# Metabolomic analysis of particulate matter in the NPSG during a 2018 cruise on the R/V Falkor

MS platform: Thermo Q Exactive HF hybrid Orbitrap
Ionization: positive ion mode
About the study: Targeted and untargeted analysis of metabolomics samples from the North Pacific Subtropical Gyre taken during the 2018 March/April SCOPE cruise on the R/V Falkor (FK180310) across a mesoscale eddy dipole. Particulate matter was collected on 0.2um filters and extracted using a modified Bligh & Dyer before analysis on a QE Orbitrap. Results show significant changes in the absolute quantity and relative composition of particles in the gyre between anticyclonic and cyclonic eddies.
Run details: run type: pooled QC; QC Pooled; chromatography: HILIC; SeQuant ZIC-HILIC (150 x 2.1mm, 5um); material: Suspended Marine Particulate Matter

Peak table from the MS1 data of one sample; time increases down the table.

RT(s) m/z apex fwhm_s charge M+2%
664 199.181 4.3e4 13 - -
664 264.181 4.2e4 7 - -
664 97.040 4.0e4 20 - -
664 143.107 3.8e4 13 - -
664 410.239 3.7e4 7 - -
665 167.047 1.3e5 196 - -
665 100.113 1.0e5 122 - -
665 224.037 6.3e4 171 - -
665 122.072 5.6e4 200 - -
665 179.143 4.7e4 8 - -
665 178.123 4.6e4 39 - -
665 197.041 4.5e4 10 - -
665 232.119 4.1e4 40 - -
665 185.154 4.0e4 21 - -
665 318.112 4.0e4 41 - -
665 330.191 3.9e4 11 - -
666 196.097 5.0e4 35 - -
666 203.092 4.2e4 33 - -
666 175.112 3.9e4 12 - -
666 251.164 3.9e4 11 - -
667 134.045 2.2e5 16 - -
667 115.123 1.7e5 509 - -
667 184.073 1.5e5 25 - -
667 207.073 7.7e4 196 - -
667 348.238 4.6e4 15 - -
667 142.048 4.1e4 7 - -
667 192.102 4.0e4 20 - -
667 106.038 3.9e4 19 - -
667 142.007 3.7e4 15 - -
668 290.160 1.8e5 475 - -
668 69.045 9.4e4 641 - -
668 60.058 6.4e4 39 - -
668 315.180 5.7e4 36 - -
668 397.973 5.1e4 32 - -
668 101.028 5.0e4 56 - -
668 390.212 4.3e4 13 - -
668 83.050 4.1e4 32 - -
669 239.164 5.5e4 73 - -
669 141.001 3.7e4 5 - -
670 237.987 2.9e5 195 - -
670 411.989 1.1e5 70 - -
670 88.040 5.4e4 36 - -
670 354.099 4.7e4 29 - -
671 241.155 5.4e4 97 - -
672 165.064 1.0e5 35 - -
672 217.107 8.6e4 208 - -
672 143.055 7.7e4 199 - -
672 352.981 5.8e4 117 - -
672 140.082 5.5e4 15 - -
672 266.160 4.9e4 54 - -
672 225.149 4.5e4 8 - -
672 119.069 4.3e4 6 - -
672 207.102 4.1e4 19 - -
673 198.040 2.9e5 94 - -
673 223.021 5.9e4 90 - -
673 360.238 5.5e4 65 - -
673 96.045 4.0e4 46 - -
673 123.394 3.7e4 7 - -
677 378.249 4.8e4 27 - -
677 114.111 3.9e4 6 - -
678 96.958 3.2e5 4 - -
678 137.984 3.1e5 4 - -
678 221.024 2.2e5 176 - -
678 122.970 2.2e5 6 - -
678 223.987 1.7e5 109 - -
678 80.980 1.7e5 5 - -
678 219.990 1.5e5 118 - -
678 179.997 1.5e5 131 - -
678 244.935 1.2e5 12 - -
678 195.975 1.1e5 139 - -
678 236.953 1.1e5 192 - -
678 89.072 9.0e4 215 - -
678 222.953 8.4e4 34 - -
678 89.108 7.3e4 174 - -
678 138.055 7.2e4 14 - -
678 224.988 6.3e4 11 - -
678 160.097 5.6e4 33 - -
678 245.969 4.8e4 8 - -
678 271.116 4.6e4 5 - -
678 225.984 4.6e4 7 - -
678 313.165 4.5e4 21 - -
678 192.102 3.8e4 14 - -
679 102.022 3.1e5 201 - -
679 104.107 4.7e4 18 - -
680 178.963 7.9e4 62 - -
680 95.049 7.1e4 39 - -
680 302.925 5.2e4 25 - -
680 106.038 4.8e4 46 - -
680 90.526 4.5e4 19 - -
680 253.180 4.3e4 20 - -
680 83.086 3.8e4 10 - -
680 122.689 3.7e4 7 - -
681 396.037 3.7e4 22 - -
682 201.112 1.0e5 428 - -
682 303.959 6.7e4 193 - -
682 227.212 4.3e4 8 - -
682 331.175 4.3e4 11 - -
682 286.165 3.9e4 16 - -
683 271.008 1.1e5 195 - -
683 236.113 6.8e4 12 - -
683 147.984 5.5e4 173 - -
683 216.006 4.6e4 22 - -
683 224.128 4.3e4 30 - -
683 176.026 4.2e4 53 - -
683 105.954 3.7e4 8 - -
684 304.176 1.5e5 377 - -
684 169.134 7.1e4 207 - -
684 350.181 4.9e4 27 - -
684 225.149 4.5e4 19 - -
684 308.991 4.3e4 26 - -
684 344.207 4.3e4 7 - -
684 274.202 3.9e4 19 - -
685 112.051 5.1e4 174 - -
685 418.244 4.5e4 25 - -
685 335.190 3.9e4 12 - -
685 287.149 3.7e4 12 - -
685 336.326 3.7e4 15 - -
686 101.026 2.6e5 202 - -
686 126.041 2.5e5 201 - -
686 83.038 5.1e4 29 - -
686 238.951 5.0e4 15 - -
686 149.133 4.6e4 11 - -
686 136.022 4.4e4 55 - -
686 366.213 4.3e4 24 - -
686 249.185 4.3e4 34 - -
686 241.004 4.2e4 52 - -
686 225.984 3.7e4 10 - -
686 137.056 3.7e4 7 - -
687 341.104 7.9e4 118 - -
687 266.160 4.9e4 98 - -
687 207.102 4.5e4 23 - -
688 83.018 6.6e4 197 - -
688 143.154 4.7e4 31 - -
688 251.128 4.4e4 44 - -
688 247.167 4.3e4 4 - -
688 390.213 4.3e4 12 - -
688 285.133 3.8e4 11 - -
690 91.543 3.7e4 14 - -
691 227.082 9.5e4 15 - -
691 141.001 4.6e4 6 - -
692 253.180 4.5e4 6 - -
692 175.112 4.2e4 37 - -
692 223.057 3.8e4 8 - -
693 185.154 4.7e4 42 - -
693 114.111 4.0e4 17 - -
694 167.071 4.9e4 9 - -
694 122.689 4.4e4 5 - -
694 237.954 3.9e4 28 - -
695 101.028 4.1e4 15 - -
695 97.040 3.7e4 7 - -
696 187.144 6.9e4 49 - -
696 142.123 4.5e4 49 - -
696 297.170 4.4e4 53 - -
696 330.191 4.0e4 18 - -
696 143.107 3.9e4 16 - -
696 139.087 3.7e4 6 - -
697 183.036 4.2e4 7 - -
698 173.031 8.1e4 14 - -
698 210.113 6.6e4 212 - -
698 231.123 5.4e4 101 - -
698 313.164 4.2e4 36 - -
698 152.047 4.1e4 6 - -
699 161.014 4.2e4 7 - -
699 222.149 4.1e4 35 - -
700 214.144 4.5e4 65 - -
700 318.228 4.2e4 12 - -
700 142.048 3.7e4 11 - -
702 190.957 4.3e4 50 - -
702 222.024 4.8e4 14 - -
702 360.202 4.8e4 5 - -
702 209.048 4.0e4 27 - -
703 95.050 9.7e4 30 - -
703 337.205 4.6e4 21 - -
705 207.138 5.2e4 16 - -
705 198.149 4.9e4 63 - -
705 126.035 4.7e4 86 - -
705 165.114 4.3e4 78 - -
705 140.082 4.3e4 49 - -
705 91.543 3.9e4 10 - -
706 336.202 2.4e5 204 - -
706 142.054 2.1e5 203 - -
706 380.228 1.4e5 203 - -
706 193.123 1.3e5 404 - -
706 294.191 9.0e4 120 - -
706 346.223 8.2e4 199 - -
706 302.196 6.8e4 209 - -
706 390.249 5.8e4 115 - -
706 179.054 5.1e4 88 - -
706 149.133 4.8e4 13 - -
706 357.099 4.7e4 12 - -
706 392.264 4.7e4 10 - -
706 147.117 4.7e4 159 - -
706 127.112 4.5e4 47 - -
706 259.118 4.0e4 10 - -
706 202.108 3.9e4 28 - -
706 136.076 3.9e4 9 - -
706 310.311 3.7e4 14 - -
707 318.191 1.9e5 329 - -
707 306.191 1.7e5 200 - -
707 200.042 1.5e5 200 - -
707 276.144 1.2e5 448 - -
707 123.092 7.1e4 234 - -
707 156.102 7.1e4 211 - -
707 251.128 5.8e4 33 - -
707 156.983 5.5e4 102 - -
707 315.181 4.3e4 11 - -
707 397.972 4.2e4 19 - -
707 228.160 4.2e4 21 - -
708 158.154 7.9e4 213 - -
708 346.186 4.8e4 19 - -
708 220.118 4.6e4 78 - -
708 286.165 4.0e4 10 - -
709 196.097 4.4e4 36 - -
709 108.081 3.9e4 35 - -
710 253.180 3.7e4 14 - -
711 109.076 5.1e4 87 - -
712 320.171 6.8e4 203 - -
712 138.100 4.3e4 5 - -
713 95.049 7.8e4 15 - -
713 172.097 5.4e4 68 - -
713 209.154 5.0e4 100 - -
713 264.181 4.0e4 57 - -
714 192.102 3.8e4 26 - -
715 246.170 1.0e5 129 - -
715 360.238 4.5e4 85 - -
715 143.070 4.5e4 52 - -
715 223.021 4.5e4 27 - -
715 225.149 4.3e4 6 - -
715 336.326 4.2e4 8 - -
715 294.155 4.2e4 16 - -
715 140.067 4.2e4 16 - -
715 318.228 3.8e4 9 - -
716 116.107 1.5e5 214 - -
716 158.165 6.6e4 196 - -
716 199.133 5.2e4 41 - -
716 178.123 5.0e4 17 - -
716 119.069 4.9e4 70 - -
716 96.045 3.9e4 16 - -
717 113.071 5.6e4 92 - -
717 172.133 5.3e4 119 - -
717 224.128 5.0e4 10 - -
717 130.967 4.2e4 13 - -
717 84.045 3.7e4 20 - -
718 142.048 3.9e4 15 - -
719 215.128 1.5e5 427 - -
719 348.238 5.4e4 41 - -
719 418.244 4.6e4 7 - -
719 83.050 4.6e4 36 - -
720 297.050 8.6e4 127 - -
720 232.155 8.1e4 492 - -
720 135.117 6.5e4 389 - -
720 364.197 6.3e4 107 - -
720 360.202 4.9e4 43 - -
720 251.164 4.6e4 62 - -
720 101.028 4.4e4 15 - -
720 199.181 4.1e4 8 - -
720 221.117 3.8e4 17 - -
721 165.064 1.0e5 19 - -
721 420.259 7.4e4 199 - -
721 223.097 5.2e4 142 - -
721 238.951 5.0e4 44 - -
721 308.991 4.4e4 31 - -
721 228.131 4.2e4 9 - -
721 318.112 3.7e4 32 - -
722 327.180 4.0e4 16 - -
724 114.956 6.9e4 146 - -
724 225.149 4.1e4 12 - -
725 352.197 5.9e4 192 - -
725 131.082 4.1e4 23 - -
725 132.966 3.7e4 6 - -
726 242.139 5.8e4 56 - -
727 113.097 5.2e4 31 - -
727 253.180 4.0e4 15 - -
727 93.041 3.8e4 10 - -
728 154.948 4.0e4 8 - -
729 316.176 5.5e4 169 - -
729 410.239 4.1e4 17 - -
730 287.149 3.9e4 7 - -
731 165.064 8.4e4 10 - -
731 117.103 3.8e4 7 - -
732 113.060 2.2e5 505 - -
732 118.035 2.0e5 202 - -
732 187.144 4.4e4 32 - -
732 332.171 4.4e4 99 - -
732 202.108 4.2e4 13 - -
732 140.997 4.1e4 6 - -
732 231.983 1.2e5 148 - -
732 183.034 5.5e4 44 - -
732 166.098 4.7e4 75 - -
732 337.205 4.6e4 15 - -
732 237.954 4.1e4 9 - -
732 318.228 3.9e4 10 - -
733 85.065 5.4e4 114 - -
734 227.212 3.9e4 30 - -
735 241.155 4.6e4 18 - -
736 280.176 5.2e4 121 - -
736 96.045 5.0e4 11 - -
736 313.164 4.5e4 27 - -
736 418.244 4.5e4 35 - -
736 249.185 4.3e4 25 - -
736 178.123 3.9e4 14 - -
736 279.159 3.9e4 13 - -
736 214.144 3.8e4 23 - -
737 169.050 9.9e4 84 - -
737 240.998 6.8e4 164 - -
737 160.097 4.8e4 25 - -
737 404.265 4.6e4 49 - -
737 154.948 3.9e4 5 - -
738 225.149 4.5e4 22 - -
738 232.191 3.9e4 16 - -
739 121.102 2.9e5 476 - -
739 235.913 8.2e4 321 - -
739 304.212 5.1e4 182 - -
739 348.238 4.8e4 34 - -
739 184.105 4.2e4 19 - -
739 272.186 3.9e4 23 - -
739 226.108 3.8e4 24 - -
739 207.102 3.8e4 16 - -
740 242.139 4.8e4 7 - -
740 310.311 3.9e4 17 - -
740 335.189 3.8e4 11 - -
740 140.067 3.7e4 6 - -
741 294.155 4.6e4 43 - -
741 144.052 4.3e4 27 - -
741 122.689 3.8e4 13 - -
742 125.020 8.5e4 198 - -
742 143.067 6.4e4 78 - -
742 140.082 5.1e4 39 - -
742 198.149 4.4e4 39 - -
742 143.154 3.8e4 8 - -
742 350.181 5.1e4 65 - -
742 106.038 4.1e4 10 - -
745 352.980 5.0e4 47 - -
745 152.047 4.3e4 5 - -
746 173.993 6.7e4 178 - -
746 157.980 5.9e4 183 - -
746 284.988 5.7e4 124 - -
746 259.118 5.6e4 24 - -
746 261.134 5.3e4 64 - -
746 115.557 4.6e4 11 - -
746 130.050 4.4e4 38 - -
746 143.107 4.2e4 52 - -
746 330.191 4.2e4 33 - -
746 136.022 4.0e4 18 - -
747 143.030 1.3e5 88 - -
747 215.164 1.0e5 207 - -
747 357.099 6.1e4 59 - -
747 251.128 4.7e4 48 - -
747 165.114 4.4e4 48 - -
747 140.997 4.4e4 12 - -
747 167.143 4.3e4 58 - -
747 224.128 4.2e4 31 - -
747 218.103 3.8e4 10 - -
748 101.071 4.4e4 33 - -
748 96.089 3.9e4 12 - -
750 115.076 3.1e5 543 - -
750 338.218 5.1e4 83 - -
750 187.144 4.9e4 32 - -
750 142.123 4.6e4 50 - -
750 97.040 4.0e4 33 - -
750 220.155 3.9e4 16 - -
750 227.316 3.8e4 6 - -
751 269.035 2.4e5 196 - -
751 168.044 1.6e5 201 - -
751 133.101 6.5e4 206 - -
751 152.036 5.7e4 118 - -
751 297.170 5.1e4 64 - -
751 157.170 5.0e4 7 - -
751 275.149 4.5e4 19 - -
751 318.228 4.3e4 33 - -
751 264.181 4.2e4 21 - -
751 220.118 4.1e4 25 - -
752 301.165 8.0e4 373 - -
752 199.006 7.8e4 196 - -
752 378.249 5.3e4 46 - -
752 101.985 5.3e4 145 - -
752 241.155 4.8e4 37 - -
752 302.925 4.6e4 62 - -
752 237.954 4.6e4 9 - -
752 173.117 4.2e4 56 - -
752 216.006 4.2e4 16 - -
752 404.228 4.1e4 15 - -
752 438.270 3.7e4 9 - -
752 318.155 3.7e4 13 - -
752 182.024 7.2e4 88 - -
752 132.966 4.8e4 5 - -
752 253.180 4.2e4 17 - -
752 122.970 3.9e4 20 - -
753 253.965 4.6e4 101 - -
753 138.055 3.9e4 10 - -
754 251.164 4.6e4 9 - -
754 176.026 4.4e4 23 - -
754 256.264 4.3e4 10 - -
754 260.186 4.0e4 8 - -
754 318.112 4.0e4 8 - -
755 131.082 4.2e4 37 - -
758 98.069 5.8e4 205 - -
758 285.030 4.8e4 73 - -
758 196.097 4.0e4 16 - -
759 144.052 4.7e4 26 - -
